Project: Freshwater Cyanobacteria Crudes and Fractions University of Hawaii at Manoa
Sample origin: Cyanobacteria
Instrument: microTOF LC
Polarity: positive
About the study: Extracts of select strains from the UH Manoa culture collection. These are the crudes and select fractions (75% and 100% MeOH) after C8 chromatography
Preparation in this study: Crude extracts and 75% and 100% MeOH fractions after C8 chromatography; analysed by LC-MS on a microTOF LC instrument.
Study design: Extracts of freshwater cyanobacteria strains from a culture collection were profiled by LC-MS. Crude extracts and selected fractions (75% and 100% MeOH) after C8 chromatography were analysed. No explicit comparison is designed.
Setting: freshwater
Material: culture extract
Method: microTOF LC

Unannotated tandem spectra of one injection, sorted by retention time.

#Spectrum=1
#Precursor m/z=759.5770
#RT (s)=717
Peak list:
191.1226|3.9
224.1937|3.4
259.1117|3.0
444.6894|3.9
474.3383|3.0
480.1733|3.2
535.3247|15.3
536.3030|5.9
591.2687|8.6
592.2689|6.6
604.2711|3.2
639.2855|4.3
647.4500|19.1
648.4491|12.2
727.6320|3.7
755.8253|3.3
757.5414|7.9
759.5778|100.0

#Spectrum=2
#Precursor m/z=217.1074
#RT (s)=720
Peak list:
141.9718|8.8
217.1061|100.0

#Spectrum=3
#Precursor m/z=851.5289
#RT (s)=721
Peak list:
470.1895|2.3
499.2072|2.3
568.2748|2.1
569.2651|2.2
571.2230|100.0
572.2249|34.7
573.2208|22.6
574.2238|5.9
607.3022|3.1
763.5034|2.1
829.5817|3.2
847.5903|4.1
848.5748|5.5
849.5476|4.0
851.5168|2.1

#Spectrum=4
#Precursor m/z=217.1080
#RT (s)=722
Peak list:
217.1060|100.0

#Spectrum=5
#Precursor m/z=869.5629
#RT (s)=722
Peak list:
270.9899|7.0
329.0256|7.6
515.2454|4.3
531.2408|7.2
559.2229|6.2
583.2585|16.4
584.2550|7.9
588.2276|3.4
589.2241|4.0
591.2627|20.9
592.2718|7.4
593.2701|5.3
611.2862|11.2
612.2982|4.2
837.9089|3.5
865.5070|17.3
866.5272|13.7
867.5271|100.0

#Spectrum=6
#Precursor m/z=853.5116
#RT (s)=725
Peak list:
315.2372|14.9
329.0326|10.3
571.2101|11.1
572.2420|9.7
583.2475|28.6
584.2531|10.3
597.2640|16.8
721.4891|9.5
792.4768|8.4
793.5191|9.7
794.5080|9.5
797.5170|8.4
848.0143|8.2
849.8159|8.4
850.4772|9.9
851.1389|7.8
851.4877|13.2
853.5135|100.0

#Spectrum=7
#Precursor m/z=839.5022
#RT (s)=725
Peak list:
270.9915|6.9
301.2113|7.0
329.0286|7.7
559.2252|8.0
581.2381|9.2
583.2510|36.4
584.2561|15.9
615.5024|9.7
617.5061|9.6
653.5143|25.8
654.5075|9.3
655.5110|8.9
767.4577|7.5
777.5100|9.2
778.5414|9.7
779.5312|11.9
837.4979|26.2
839.4965|100.0

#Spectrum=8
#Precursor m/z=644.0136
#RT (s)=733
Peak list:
433.3365|34.3
440.7192|25.2
452.6966|28.7
493.4078|25.2
497.6507|25.2
497.7608|26.6
511.7711|31.5
514.2689|30.8
517.6862|28.0
520.6929|27.3
551.0142|37.8
552.6165|26.6
553.3660|31.5
567.2480|35.0
576.9758|29.4
615.9227|25.9
636.4359|26.6
644.0078|100.0

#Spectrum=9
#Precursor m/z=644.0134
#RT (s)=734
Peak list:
422.8511|18.8
428.4537|16.7
448.3398|18.0
465.2607|19.7
476.7909|16.7
479.0984|18.8
489.4724|19.7
496.9968|20.1
518.2956|16.7
523.0958|17.6
549.5189|17.2
555.2872|18.0
558.2521|17.2
583.3478|23.4
599.1266|17.2
609.2173|18.4
631.8608|20.1
644.0121|100.0

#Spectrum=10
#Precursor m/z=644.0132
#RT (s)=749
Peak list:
370.8758|11.8
393.8294|11.2
396.8248|11.5
428.8471|12.7
430.8501|28.0
446.7485|11.8
454.8060|10.9
461.0627|13.0
504.8724|11.8
520.1985|10.9
521.4399|13.0
525.9720|16.5
538.0432|13.7
548.0107|11.2
560.1196|11.8
572.0863|10.9
578.0482|12.1
644.0128|100.0

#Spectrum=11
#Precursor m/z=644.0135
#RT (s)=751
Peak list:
429.8404|15.1
448.8640|13.2
450.7592|12.4
462.7204|10.5
470.4174|9.3
491.3004|9.0
496.2581|9.5
496.7695|13.2
498.1202|10.5
518.7551|9.3
519.1232|9.0
528.9586|9.5
530.0881|11.0
532.7186|10.0
540.3969|9.3
567.7188|11.2
575.0481|9.8
644.0100|100.0

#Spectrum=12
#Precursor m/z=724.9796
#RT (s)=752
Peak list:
507.1381|13.6
524.7009|13.6
536.1080|12.9
544.7029|14.2
553.7261|12.5
559.9926|14.6
562.0110|14.9
582.0327|15.9
614.5313|13.2
665.9490|17.3
666.2058|13.6
683.9442|24.1
691.9749|12.9
701.9672|100.0
702.9711|15.6
703.9554|41.7
711.9536|46.4
713.9562|31.2
